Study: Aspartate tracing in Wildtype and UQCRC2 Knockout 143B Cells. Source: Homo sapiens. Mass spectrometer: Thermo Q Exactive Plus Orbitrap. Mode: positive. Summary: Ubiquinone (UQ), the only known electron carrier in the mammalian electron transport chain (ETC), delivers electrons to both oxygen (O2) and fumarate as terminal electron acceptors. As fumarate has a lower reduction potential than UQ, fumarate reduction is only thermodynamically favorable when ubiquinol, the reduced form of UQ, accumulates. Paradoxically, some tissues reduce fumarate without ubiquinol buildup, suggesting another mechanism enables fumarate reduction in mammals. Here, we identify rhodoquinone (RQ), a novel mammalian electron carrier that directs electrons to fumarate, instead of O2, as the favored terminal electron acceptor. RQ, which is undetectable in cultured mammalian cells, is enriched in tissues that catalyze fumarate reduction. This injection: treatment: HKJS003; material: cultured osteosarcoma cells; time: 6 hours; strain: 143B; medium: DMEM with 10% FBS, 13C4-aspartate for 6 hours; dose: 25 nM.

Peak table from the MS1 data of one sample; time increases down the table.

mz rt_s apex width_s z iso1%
90.080 841 2.5e4 12 - -
335.279 842 3.5e4 48 - -
214.158 842 3.3e4 13 - -
182.154 842 3.1e4 10 - -
145.097 842 3.0e4 15 - -
79.042 842 2.9e4 6 - -
322.992 842 2.7e4 32 - -
265.216 844 3.6e4 22 - -
197.153 845 3.4e4 25 - -
143.081 845 3.4e4 47 - -
758.219 845 2.9e4 12 - -
262.180 845 2.7e4 12 - -
283.226 845 2.7e4 19 - -
229.143 845 2.5e4 10 - -
206.190 847 3.2e4 23 - -
122.081 848 4.2e4 89 - -
173.156 848 4.0e4 69 - -
166.107 848 3.7e4 10 - -
255.195 848 3.2e4 6 - -
115.131 848 2.9e4 29 - -
171.157 850 5.9e4 7 - -
238.167 850 3.2e4 29 - -
122.060 850 3.1e4 7 - -
388.253 850 2.5e4 13 - -
304.175 851 3.4e4 23 - -
198.112 851 2.8e4 16 - -
332.185 853 4.2e4 109 - -
140.986 853 3.7e4 18 - -
199.133 853 3.6e4 67 - -
287.240 853 3.3e4 38 - -
316.284 853 3.0e4 19 - -
223.075 853 2.3e4 15 - -
210.149 853 2.1e4 19 - -
283.263 854 3.8e4 31 - -
206.117 854 2.5e4 29 - -
225.185 856 4.2e4 72 - -
211.169 856 4.0e4 18 - -
197.117 856 3.5e4 58 - -
140.070 856 3.4e4 19 - -
181.059 856 3.3e4 42 - -
119.040 856 3.1e4 15 - -
144.927 856 2.5e4 12 - -
227.154 857 2.8e4 20 - -
288.195 857 2.7e4 7 - -
160.116 858 3.3e4 22 - -
140.004 858 3.1e4 6 - -
310.086 858 2.7e4 9 - -
243.185 860 5.4e4 15 - -
344.227 860 4.6e4 96 - -
160.097 860 4.3e4 169 - -
235.080 860 4.2e4 61 - -
537.165 860 2.7e4 20 - -
209.117 860 2.6e4 13 - -
134.117 860 2.3e4 10 - -
274.216 861 3.4e4 18 - -
123.060 861 3.4e4 18 - -
79.042 861 3.1e4 13 - -
187.144 861 2.9e4 16 - -
99.044 861 2.5e4 16 - -
171.157 863 5.8e4 29 - -
295.226 864 3.6e4 60 - -
111.117 864 2.1e4 15 - -
282.279 866 3.3e4 45 - -
155.990 866 2.6e4 18 - -
171.100 867 5.3e4 118 - -
202.122 869 3.2e4 12 - -
206.139 869 2.7e4 19 - -
420.331 869 2.6e4 22 - -
135.117 870 3.5e4 42 - -
212.149 870 3.0e4 25 - -
399.250 870 2.6e4 12 - -
182.154 872 2.6e4 10 - -
402.320 872 2.5e4 19 - -
141.102 873 4.0e4 88 - -
79.055 873 2.3e4 18 - -
185.110 875 1.7e5 6 - -
243.185 875 9.3e4 7 - -
140.004 876 3.1e4 53 - -
252.203 876 2.8e4 13 - -
230.175 876 2.5e4 12 - -
103.087 877 3.1e4 60 - -
221.931 879 2.6e4 10 - -
255.195 879 2.5e4 13 - -
177.086 880 2.4e4 15 - -
122.096 882 5.2e4 162 - -
274.216 882 2.8e4 10 - -
270.242 882 2.7e4 34 - -
335.279 883 3.0e4 26 - -
166.046 883 2.9e4 12 - -
166.107 883 2.7e4 15 - -
238.167 883 2.6e4 12 - -
316.284 885 2.9e4 29 - -
215.154 886 2.7e5 6 - -
185.111 886 1.6e5 6 - -
99.092 886 3.6e4 20 - -
115.131 886 2.7e4 13 - -
173.074 886 2.7e4 23 - -
74.099 888 7.8e4 60 - -
90.018 888 4.4e4 104 - -
98.060 888 4.1e4 35 - -
173.165 888 3.3e4 7 - -
197.017 888 3.3e4 16 - -
100.040 888 2.8e4 20 - -
258.206 888 2.5e4 13 - -
171.156 889 5.2e4 12 - -
175.112 889 3.1e4 18 - -
308.279 891 4.0e4 152 - -
611.183 891 3.1e4 72 - -
137.025 891 2.9e4 38 - -
153.102 891 2.8e4 18 - -
140.986 891 2.4e4 10 - -
159.065 892 2.7e4 23 - -
226.216 892 2.5e4 15 - -
283.263 894 4.7e4 22 - -
139.086 894 3.5e4 67 - -
287.240 894 3.4e4 13 - -
205.004 894 3.3e4 22 - -
227.164 894 3.3e4 9 - -
202.122 894 3.0e4 28 - -
282.154 894 2.4e4 16 - -
171.157 895 5.2e4 12 - -
225.148 895 3.2e4 23 - -
220.169 895 3.1e4 28 - -
206.190 895 2.9e4 35 - -
146.154 895 2.9e4 10 - -
214.253 895 2.8e4 34 - -
157.079 896 2.6e5 9 - -
214.180 896 3.8e4 42 - -
120.024 896 3.1e4 15 - -
124.041 898 1.3e5 141 - -
269.247 899 3.4e4 10 - -
159.157 899 2.3e4 13 - -
144.927 901 3.1e4 36 - -
265.216 901 2.9e4 20 - -
99.056 902 4.5e4 109 - -
274.216 902 3.9e4 34 - -
283.190 902 3.8e4 63 - -
211.133 902 3.8e4 69 - -
98.072 902 3.4e4 16 - -
165.102 902 3.3e4 29 - -
153.127 902 2.5e4 10 - -
148.060 904 2.5e5 6 - -
143.118 904 6.7e4 15 - -
101.108 904 6.1e4 76 - -
101.071 904 4.4e4 60 - -
198.112 904 3.8e4 95 - -
140.070 904 3.8e4 80 - -
304.175 904 3.1e4 53 - -
210.149 904 3.1e4 36 - -
537.166 904 2.4e4 15 - -
187.107 905 3.2e4 22 - -
169.122 907 3.9e4 79 - -
213.148 907 3.1e4 89 - -
227.154 907 2.4e4 9 - -
207.138 908 3.3e4 55 - -
181.086 908 2.7e4 34 - -
212.108 910 3.8e4 19 - -
103.087 910 3.5e4 31 - -
429.278 910 3.4e4 38 - -
758.218 910 2.9e4 6 - -
236.957 911 3.6e4 35 - -
288.195 911 2.9e4 13 - -
131.081 911 2.9e4 6 - -
238.167 911 2.7e4 19 - -
166.107 912 3.2e4 35 - -
300.216 912 3.1e4 44 - -
134.117 912 3.0e4 44 - -
141.102 914 3.7e4 35 - -
138.102 914 3.6e4 19 - -
352.305 914 3.5e4 22 - -
374.325 914 2.4e4 15 - -
237.184 915 3.9e4 48 - -
282.279 915 3.9e4 20 - -
270.242 915 3.0e4 25 - -
179.106 917 3.7e4 95 - -
299.258 917 3.3e4 20 - -
181.097 917 3.1e4 23 - -
153.102 917 2.9e4 7 - -
420.331 917 2.7e4 44 - -
176.093 918 4.4e4 114 - -
263.081 918 3.3e4 26 - -
255.195 918 3.3e4 19 - -
178.086 918 3.3e4 41 - -
201.123 918 3.1e4 25 - -
214.159 918 3.0e4 25 - -
221.117 918 2.8e4 13 - -
108.045 920 3.0e4 9 - -
90.080 920 2.9e4 18 - -
195.102 921 2.8e4 16 - -
162.091 921 2.8e4 7 - -
257.967 923 3.9e4 89 - -
212.081 923 3.9e4 112 - -
287.241 923 3.3e4 16 - -
175.112 923 3.0e4 23 - -
202.144 923 2.7e4 16 - -
171.101 924 6.8e4 92 - -
126.128 924 4.2e4 208 - -
118.123 924 3.6e4 50 - -
164.128 924 2.8e4 12 - -
225.185 924 2.8e4 13 - -
115.075 926 3.1e4 22 - -
159.157 926 2.9e4 12 - -
166.097 926 2.5e4 12 - -
235.080 926 2.4e4 9 - -
98.060 927 3.9e4 23 - -
123.060 927 3.8e4 16 - -
265.216 927 3.2e4 6 - -
208.169 927 2.8e4 16 - -
91.095 927 2.6e4 13 - -
171.157 929 6.1e4 16 - -
115.954 929 3.8e4 121 - -
280.096 929 3.5e4 18 - -
399.250 929 3.0e4 10 - -
111.117 929 3.0e4 22 - -
262.180 929 2.8e4 13 - -
137.025 929 2.8e4 19 - -
126.077 929 2.5e4 12 - -
196.118 930 3.6e4 102 - -
185.128 933 4.0e4 136 - -
181.059 933 3.9e4 73 - -
110.097 933 3.8e4 146 - -
99.056 933 3.8e4 26 - -
136.087 933 2.8e4 13 - -
274.216 934 3.8e4 26 - -
202.122 934 2.6e4 10 - -
123.060 936 4.0e4 10 - -
237.184 936 3.6e4 18 - -
122.081 936 3.5e4 23 - -
220.169 937 3.4e4 19 - -
79.055 937 3.1e4 13 - -
444.404 937 2.9e4 6 - -
157.097 937 2.9e4 26 - -
221.117 937 2.8e4 15 - -
258.206 937 2.8e4 10 - -
140.004 939 2.7e4 19 - -
214.143 939 2.6e4 15 - -
255.195 940 3.7e4 50 - -
178.086 940 3.6e4 44 - -
164.930 940 3.3e4 26 - -
335.278 940 3.1e4 29 - -
288.253 942 3.3e4 26 - -
206.117 942 2.8e4 25 - -
758.218 942 2.5e4 10 - -
342.300 943 3.4e4 38 - -
164.115 943 3.4e4 7 - -
214.253 945 3.8e4 25 - -
326.268 945 2.8e4 19 - -
99.044 945 2.6e4 13 - -
173.165 946 3.4e4 42 - -
143.118 946 3.2e4 10 - -
374.324 946 2.8e4 9 - -
157.079 948 2.2e5 15 - -
241.216 948 4.0e4 64 - -
171.157 949 5.7e4 28 - -
265.216 949 3.2e4 36 - -
161.980 949 3.1e4 18 - -
134.117 949 3.0e4 10 - -
136.087 949 2.8e4 9 - -
211.133 950 3.1e4 36 - -
210.149 950 3.1e4 29 - -
196.133 950 2.3e4 12 - -
159.102 952 3.9e4 10 - -
282.279 952 3.3e4 35 - -
196.118 952 3.2e4 38 - -
199.133 952 2.9e4 16 - -
209.117 952 2.9e4 13 - -
280.096 952 2.6e4 9 - -
183.070 952 2.2e4 22 - -
216.158 953 5.3e4 19 - -
212.108 953 3.7e4 23 - -
127.123 953 2.8e4 23 - -
283.190 955 3.5e4 42 - -
99.092 955 2.3e4 12 - -
123.117 956 4.0e4 169 - -
177.127 956 3.9e4 114 - -
159.157 956 3.1e4 22 - -
243.185 958 4.2e4 16 - -
391.283 958 2.9e4 16 - -
227.154 958 2.4e4 10 - -
214.158 959 3.5e4 23 - -
167.118 959 3.0e4 10 - -
159.065 961 2.9e4 16 - -
152.118 961 2.3e4 26 - -
342.300 962 2.9e4 9 - -
220.169 962 2.8e4 12 - -
236.957 962 2.7e4 7 - -
221.931 962 2.6e4 16 - -
188.147 962 2.5e4 12 - -
108.056 964 2.6e4 20 - -
99.044 965 2.3e4 6 - -
309.094 966 3.3e4 15 - -
179.143 966 2.8e4 12 - -
312.165 966 2.3e4 10 - -
171.101 968 4.9e4 16 - -
212.127 969 4.2e4 13 - -
206.138 969 3.1e4 12 - -
211.096 969 2.9e4 28 - -
79.042 969 2.8e4 32 - -
206.190 969 2.8e4 13 - -
236.164 971 2.5e4 19 - -
402.321 972 5.3e4 9 - -
313.933 972 3.0e4 19 - -
212.108 975 3.0e4 12 - -
264.195 975 2.7e4 15 - -
201.123 977 3.2e4 39 - -
91.095 977 2.8e4 20 - -
220.206 977 2.7e4 16 - -
159.149 977 2.7e4 12 - -
202.122 977 2.5e4 10 - -
99.056 978 3.6e4 39 - -
420.331 978 2.8e4 13 - -
297.960 978 2.7e4 16 - -
108.045 980 2.5e4 12 - -
